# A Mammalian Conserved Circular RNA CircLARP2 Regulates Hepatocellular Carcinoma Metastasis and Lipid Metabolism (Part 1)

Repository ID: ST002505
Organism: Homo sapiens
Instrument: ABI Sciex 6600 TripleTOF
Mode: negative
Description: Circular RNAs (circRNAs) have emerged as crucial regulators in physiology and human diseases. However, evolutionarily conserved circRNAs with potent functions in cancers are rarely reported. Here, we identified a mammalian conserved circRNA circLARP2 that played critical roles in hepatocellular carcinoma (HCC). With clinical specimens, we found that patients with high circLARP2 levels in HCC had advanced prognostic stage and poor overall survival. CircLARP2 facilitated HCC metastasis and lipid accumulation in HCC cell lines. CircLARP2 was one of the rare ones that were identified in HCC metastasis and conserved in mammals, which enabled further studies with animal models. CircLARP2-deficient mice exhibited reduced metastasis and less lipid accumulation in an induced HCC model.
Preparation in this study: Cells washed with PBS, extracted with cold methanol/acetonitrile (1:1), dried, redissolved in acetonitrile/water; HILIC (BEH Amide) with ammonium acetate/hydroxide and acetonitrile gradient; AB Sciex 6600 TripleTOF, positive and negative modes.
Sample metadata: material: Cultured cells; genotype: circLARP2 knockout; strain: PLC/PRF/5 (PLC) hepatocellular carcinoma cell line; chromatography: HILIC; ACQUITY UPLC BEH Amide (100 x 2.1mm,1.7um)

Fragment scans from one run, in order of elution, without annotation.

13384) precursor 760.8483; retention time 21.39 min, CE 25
85.9332	8
102.9566	7
112.9851	39
129.9754	14
172.7855	7
180.9731	11
216.9433	25
248.9610	11
284.9324	100
301.9435	10
302.9000	9
352.9200	76
420.9063	20
744.9480	9

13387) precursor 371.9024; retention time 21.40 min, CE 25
97.0095	8
103.9195	20
135.8679	10
145.9301	12
235.9269	100
348.8613	9

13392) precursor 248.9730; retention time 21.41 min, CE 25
112.9849	100
180.9117	1
180.9730	2
248.9739	32

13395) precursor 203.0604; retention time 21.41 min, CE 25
99.9252	2
114.9381	8
115.9203	2
118.9657	9
156.9994	4
158.9971	4
160.8927	5
161.0129	100
175.0651	2
189.0087	2
192.8326	1
201.0446	2
203.0605	29

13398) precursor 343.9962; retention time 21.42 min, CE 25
103.9195	11
104.9273	4
158.9621	4
168.1577	4
191.9449	4
195.1254	4
217.9391	4
227.9846	11
245.9959	6
256.0158	25
300.0058	87
343.9962	100

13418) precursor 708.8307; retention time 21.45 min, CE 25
112.9849	100
164.9273	25
174.9563	55
180.9731	20
216.9446	27
232.9160	59
242.9452	44
284.9321	98
300.9032	53
301.9058	33
352.9179	68
368.8946	49
378.9187	22
420.9096	28

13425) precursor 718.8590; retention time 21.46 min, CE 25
112.9850	20
158.9758	4
174.9559	52
226.9662	7
242.9442	100
248.9598	5
294.9537	4
310.9313	54
376.8482	4
378.9191	28
405.9155	4
486.5329	4
650.6082	4

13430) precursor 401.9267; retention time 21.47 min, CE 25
112.9851	21
113.9883	5
129.9752	100
166.0537	6
197.9639	6
265.8899	6
277.9048	8
305.9021	11
332.1154	6

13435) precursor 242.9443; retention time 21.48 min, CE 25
146.9608	25
174.9559	100
189.0085	2

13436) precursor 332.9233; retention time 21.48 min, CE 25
112.9849	100
180.9119	1
180.9729	7
196.8866	1
216.1792	1
265.1491	3
307.0226	3

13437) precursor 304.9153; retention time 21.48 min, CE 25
146.9609	16
174.9559	100
214.1712	2
248.9242	1
276.9209	2
304.9150	4

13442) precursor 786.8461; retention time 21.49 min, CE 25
86.0637	7
102.9564	9
112.9850	44
174.9556	57
242.9440	100
310.9321	60
378.8673	12
378.9194	52
446.9109	8

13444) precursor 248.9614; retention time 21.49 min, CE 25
112.9849	100
180.9117	7
180.9728	2

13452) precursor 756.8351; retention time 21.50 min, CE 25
112.9849	100
129.9758	19
174.9556	15
180.9731	19
248.9617	42
268.8581	12
280.9188	21
290.9500	17
301.9066	19
316.9494	16
348.9094	37
416.8980	56

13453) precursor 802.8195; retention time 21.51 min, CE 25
112.9849	99
172.0468	18
174.9555	40
242.9442	100
252.2960	21
310.9322	46
326.9210	26
378.9196	43
394.9077	35
462.8901	25

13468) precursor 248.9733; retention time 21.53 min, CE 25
112.9849	100
180.9118	12
180.9724	2
248.9740	48

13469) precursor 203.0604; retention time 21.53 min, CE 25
99.9248	2
114.9378	4
115.9201	3
116.9281	2
118.9657	9
146.9608	2
156.9988	7
158.8913	1
158.9973	4
160.8922	4
161.0130	100
175.0643	3
201.0440	3
203.0604	27

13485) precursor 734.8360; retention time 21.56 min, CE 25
112.9849	90
129.9746	19
146.0696	17
174.9565	83
242.9447	100
258.9309	29
310.9333	57
326.9212	69
378.9204	33
394.9044	49
410.6501	19
462.8941	31
525.5220	18
629.2056	16

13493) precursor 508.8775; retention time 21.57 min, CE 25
111.0070	3
112.9850	7
174.9560	49
213.8409	11
236.9383	7
288.9387	5
304.9149	100
304.9543	5
372.9098	6
372.9914	4

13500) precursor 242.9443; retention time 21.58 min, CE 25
146.9608	25
148.9567	1
174.9559	100
189.0083	1

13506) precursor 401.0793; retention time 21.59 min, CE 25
112.9850	100
154.1309	3
180.9135	4
180.9729	15
248.9013	13
248.9620	7
264.8781	5
264.9400	12
268.2343	4
307.0263	5
313.0988	11
331.1095	27
333.0033	12
357.0903	17

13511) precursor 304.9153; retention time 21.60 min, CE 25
146.9607	16
174.9559	100
248.9244	1
276.9196	1
304.9135	4

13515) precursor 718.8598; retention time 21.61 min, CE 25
102.9562	15
112.9849	55
174.9556	65
218.1002	8
233.9092	8
235.0214	9
242.9440	100
304.9149	11
310.9327	47
378.8593	23
378.9214	26
446.8475	20
474.5392	9

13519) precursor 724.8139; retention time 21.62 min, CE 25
102.9558	17
112.9848	100
180.9736	34
217.9065	11
217.9290	13
248.9621	74
316.8893	42
316.9491	46
369.6979	11
384.8799	60
384.9321	13
418.1931	14
452.8671	54

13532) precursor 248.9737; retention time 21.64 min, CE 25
112.9849	100
152.9172	1
180.9119	33
180.9732	2
198.9222	2
214.1508	1
220.9059	1
248.9739	67

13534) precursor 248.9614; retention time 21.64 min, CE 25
112.9849	100
152.9174	1
180.9118	34
180.9722	2
198.9227	3
213.7940	1
220.9056	1

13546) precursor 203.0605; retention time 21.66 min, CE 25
114.9378	6
115.9200	2
116.9276	1
118.9656	10
134.9767	2
146.9608	3
156.9991	8
158.8924	2
158.9970	5
160.8926	2
161.0129	100
175.0651	2
201.0444	3
203.0607	30

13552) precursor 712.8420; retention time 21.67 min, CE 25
112.9847	34
157.9539	8
174.9562	18
217.9241	7
304.9151	100
372.3606	7
372.9052	19
440.8343	9
440.8991	9

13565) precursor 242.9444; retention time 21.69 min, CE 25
146.9608	24
148.9570	1
174.9559	100
189.0083	1

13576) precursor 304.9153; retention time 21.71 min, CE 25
146.9608	17
174.9559	100
276.9200	2
304.9153	4

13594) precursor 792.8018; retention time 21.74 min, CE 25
112.9852	100
129.9752	37
153.0441	22
174.9547	32
196.9667	22
215.0273	51
255.1549	24
297.2234	24
316.8904	31
384.8786	91
452.8673	53

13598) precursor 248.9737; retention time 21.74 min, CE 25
96.9592	1
112.9849	100
152.9170	1
180.9118	61
180.9723	3
198.9229	4
220.9058	2
248.9740	79

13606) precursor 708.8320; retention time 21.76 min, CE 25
88.9333	22
102.9564	36
112.9851	100
216.9461	23
248.9099	22
284.9352	43
300.9076	42
301.9484	48
302.0215	21
310.8660	23
352.9186	28
368.8995	37

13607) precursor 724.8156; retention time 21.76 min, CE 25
112.9850	100
248.9612	37
316.8898	70
316.9487	29
384.8770	83
452.8638	54

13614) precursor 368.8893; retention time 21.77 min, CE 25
148.9559	4
164.9267	100
174.9561	39
216.9867	6
232.9212	56
268.8601	4
300.8462	15
300.9123	10

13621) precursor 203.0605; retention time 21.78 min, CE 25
114.9379	5
115.9202	2
118.9655	9
146.9603	3
156.9988	8
158.9970	5
160.8921	2
161.0129	100
175.0651	3
201.0449	3
203.0605	27

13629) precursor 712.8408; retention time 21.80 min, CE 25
75.9086	8
102.9564	8
112.9851	28
174.9557	18
288.9370	9
304.9156	100
335.6539	8
372.9047	22
440.8300	12
477.3114	9
508.8248	10

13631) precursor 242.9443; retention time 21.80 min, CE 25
146.9608	28
148.9567	1
174.9559	100
189.0082	1

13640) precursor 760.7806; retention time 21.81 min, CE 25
102.9567	48
112.9850	100
153.9935	26
194.0481	27
284.9319	53
352.8606	37
352.9162	42
389.8829	30
411.7238	37

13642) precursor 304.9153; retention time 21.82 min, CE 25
146.9607	17
174.9559	100
248.9249	1
276.9206	1
304.9149	4

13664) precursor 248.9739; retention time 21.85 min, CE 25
112.9849	92
152.9174	3
180.9118	85
180.9726	2
198.9227	7
214.1473	2
220.9056	2
248.9739	100

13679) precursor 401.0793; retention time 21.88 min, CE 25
110.0090	10
112.9849	100
152.1033	11
170.9771	10
180.9725	20
248.9009	74
264.8757	21
264.9381	38
292.2584	9
307.0247	12
313.0999	40
331.1086	87
333.0038	25
357.0883	63

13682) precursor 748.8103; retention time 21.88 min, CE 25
77.1072	26
112.9850	100
134.8889	24
170.1115	28
174.9558	28
221.9682	27
278.9142	35
304.9166	40
309.6904	28
408.8768	96
476.8627	80
479.0056	28

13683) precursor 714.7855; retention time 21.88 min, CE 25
89.1208	22
102.9562	34
112.9851	100
214.0529	73
214.0756	40
257.1519	26
342.0769	30
374.8477	42
442.8415	32
442.9047	26
510.8268	30
517.9884	30

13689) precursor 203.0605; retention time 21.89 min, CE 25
99.9256	1
114.9381	4
118.9657	9
134.9759	2
146.9608	2
156.9987	8
158.9977	4
161.0129	100
175.0654	3
201.0448	3
203.0603	26

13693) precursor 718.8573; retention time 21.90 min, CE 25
91.8671	17
112.9849	83
174.9562	74
215.0290	38
242.9432	100
267.0327	18
304.9140	20
305.9806	17
310.8718	35
310.9329	44
378.8617	66
378.9161	24
430.8717	26
446.8479	54

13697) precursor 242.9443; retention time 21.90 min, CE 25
146.9607	26
174.9559	100
189.0082	1

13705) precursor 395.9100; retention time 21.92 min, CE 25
174.9566	15
191.9466	100
216.2662	13
243.9481	9
259.9302	9
327.8604	15

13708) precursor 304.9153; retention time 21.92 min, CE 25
146.9607	16
174.9559	100
248.9246	1
276.9202	1
304.9146	4

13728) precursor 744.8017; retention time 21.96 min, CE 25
112.9847	100
129.9752	27
240.1595	25
404.8672	63
586.2087	26

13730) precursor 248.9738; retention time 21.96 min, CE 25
112.9849	88
136.9093	1
152.9176	2
180.9117	100
180.9731	3
198.9226	8
214.1598	1
220.9060	2
248.9739	91

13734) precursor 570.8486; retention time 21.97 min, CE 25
88.0104	4
112.9849	6
174.9556	30
304.9152	100
327.0427	5
331.1319	5
366.8968	10
434.8746	31

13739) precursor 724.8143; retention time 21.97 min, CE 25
102.9564	31
112.9850	100
174.9555	32
248.9598	24
304.9173	25
316.8888	51
384.8772	100
452.8657	60

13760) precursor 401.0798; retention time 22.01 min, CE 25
112.9848	70
180.9733	14
214.2140	23
214.2365	23
248.9000	69
264.8738	20
264.9387	35
307.0214	19
313.1008	42
331.1109	100
333.0053	17
357.0900	67

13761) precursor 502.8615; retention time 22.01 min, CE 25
78.0929	4
107.0380	4
174.9560	36
209.7621	4
217.9325	5
304.9153	100
313.2303	4
366.8942	7
434.8721	11

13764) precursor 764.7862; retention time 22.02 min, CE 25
102.9563	34
112.9852	100
288.9382	34
357.3272	31
424.8499	53
676.4396	31

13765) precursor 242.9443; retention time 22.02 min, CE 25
146.9608	26
174.9559	100
189.0079	1

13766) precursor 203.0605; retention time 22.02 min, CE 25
91.9568	1
99.9252	1
114.9384	5
115.9200	2
118.9657	10
146.9613	3
156.9984	6
158.9980	4
160.8933	1
161.0129	100
175.0655	2
201.0451	2
203.0605	27

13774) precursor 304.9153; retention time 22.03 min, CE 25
146.9608	18
174.9559	100
248.9249	1
276.9197	1
304.9148	4

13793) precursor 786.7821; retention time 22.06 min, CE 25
112.9855	71
174.9562	41
216.9010	42
242.9440	44
378.8595	38
446.8491	100
